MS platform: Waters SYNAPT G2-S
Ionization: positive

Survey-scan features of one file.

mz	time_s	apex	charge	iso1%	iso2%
194.075	1184	6.0e2	-	-	-
295.125	1185	8.6e2	-	-	-
288.083	1185	6.0e2	-	-	-
836.237	1189	8.0e2	-	-	-
403.095	1190	7.2e2	-	-	-
801.235	1191	1.7e3	-	-	-
837.220	1193	6.1e2	-	-	-
150.110	1198	9.3e2	-	-	-
779.134	1203	9.6e2	-	-	-
522.589	1203	6.0e2	-	-	-
460.471	1207	7.1e2	-	-	-
707.124	1208	8.0e2	-	-	-
802.236	1211	8.5e2	-	-	-
253.044	1211	6.5e2	-	-	-
403.099	1214	6.3e2	-	-	-
689.193	1217	6.7e2	-	-	-
836.217	1229	7.4e2	1	72	-
800.242	1231	1.1e3	-	-	-
688.195	1231	8.9e2	-	-	-
779.139	1232	1.6e3	-	-	-
665.573	1233	1.0e3	-	-	-
801.228	1237	9.2e2	-	-	-
689.185	1237	6.0e2	-	-	-
401.211	1240	7.3e2	-	-	-
614.171	1241	8.3e2	-	-	-
836.226	1248	1.4e3	-	-	-
503.101	1249	6.8e2	-	-	-
304.057	1262	7.7e2	-	-	-
665.572	1265	1.0e3	-	-	-
403.099	1266	6.9e2	-	-	-
331.056	1267	9.2e2	-	-	-
689.190	1267	6.0e2	-	-	-
149.024	1269	8.8e2	-	-	-
282.089	1269	8.3e2	-	-	-
376.351	1269	6.1e2	-	-	-
782.135	1273	6.2e2	-	-	-
762.216	1274	7.7e2	-	-	-
305.040	1277	6.3e2	-	-	-
170.127	1278	6.8e2	-	-	-
800.240	1279	1.3e3	-	-	-
386.115	1280	6.9e2	-	-	-
423.157	1282	9.0e2	-	-	-
763.208	1283	7.3e2	-	-	-
247.036	1285	7.7e2	-	-	-
194.076	1285	6.1e2	-	-	-
403.093	1287	6.6e2	-	-	-
289.067	1292	6.8e2	-	-	-
688.189	1293	1.4e3	-	-	-
530.520	1295	7.2e2	-	-	-
346.067	1295	7.2e2	-	-	-
631.103	1295	6.5e2	-	-	-
688.190	1299	1.3e3	-	-	-
802.232	1302	7.2e2	-	-	-
460.474	1302	6.6e2	-	-	-
837.222	1305	7.1e2	1	35	-
304.055	1306	6.1e2	-	-	-
516.533	1312	1.1e3	-	-	-
335.336	1319	6.4e2	-	-	-
802.234	1321	7.9e2	-	-	-
763.209	1324	6.8e2	-	-	-
403.098	1327	8.0e2	-	-	-
537.150	1332	5.9e2	-	-	-
530.519	1338	7.4e2	-	-	-
537.164	1338	6.1e2	-	-	-
386.118	1341	8.1e2	-	-	-
707.127	1341	6.1e2	-	-	-
780.134	1344	7.8e2	-	-	-
304.057	1347	8.5e2	-	-	-
446.128	1347	6.1e2	-	-	-
169.131	1349	7.8e2	-	-	-
781.139	1350	1.1e3	-	-	-
537.163	1352	7.7e2	-	-	-
240.229	1352	5.9e2	-	-	-
422.465	1357	6.1e2	-	-	-
781.145	1358	5.9e2	-	-	-
707.120	1360	7.6e2	-	-	-
346.069	1361	5.9e2	-	-	-
782.140	1362	7.4e2	-	-	-
288.084	1366	7.0e2	-	-	-
763.205	1367	6.0e2	-	-	-
148.996	1369	6.4e2	-	-	-
403.098	1371	6.7e2	-	-	-
538.153	1372	8.6e2	-	-	-
530.520	1378	7.2e2	1	34	-
688.191	1380	9.9e2	-	-	-
763.215	1386	6.2e2	-	-	-
331.056	1390	1.1e3	-	-	-
665.572	1390	8.8e2	-	-	-
614.175	1391	6.0e2	-	-	-
472.442	1392	6.3e2	-	-	-
707.120	1394	9.2e2	1	56	-
488.501	1395	6.1e2	-	-	-
403.099	1397	7.2e2	-	-	-
781.146	1398	6.7e2	1	50	-
403.094	1399	6.0e2	-	-	-
474.459	1400	6.7e2	-	-	-
614.170	1400	6.4e2	1	27	-
460.471	1401	6.9e2	-	-	-
528.501	1403	7.1e2	1	42	-
538.156	1404	9.6e2	-	-	-
688.179	1409	7.1e2	-	-	-
275.101	1410	6.7e2	-	-	-
837.227	1414	6.8e2	-	-	-
707.119	1416	8.0e2	-	-	-
288.083	1416	7.1e2	-	-	-
386.118	1417	9.1e2	-	-	-
352.122	1417	8.4e2	-	-	-
422.464	1419	6.6e2	-	-	-
366.403	1419	6.6e2	-	-	-
689.188	1419	6.0e2	-	-	-
782.141	1421	7.3e2	-	-	-
149.024	1422	9.7e2	-	-	-
802.241	1444	7.4e2	-	-	-
762.212	1456	1.4e3	-	-	-
289.067	1456	6.7e2	-	-	-
530.521	1463	6.9e2	-	-	-
837.232	1473	6.3e2	-	-	-
802.225	1473	5.9e2	-	-	-
780.139	1478	1.1e3	-	-	-
538.160	1486	6.5e2	-	-	-
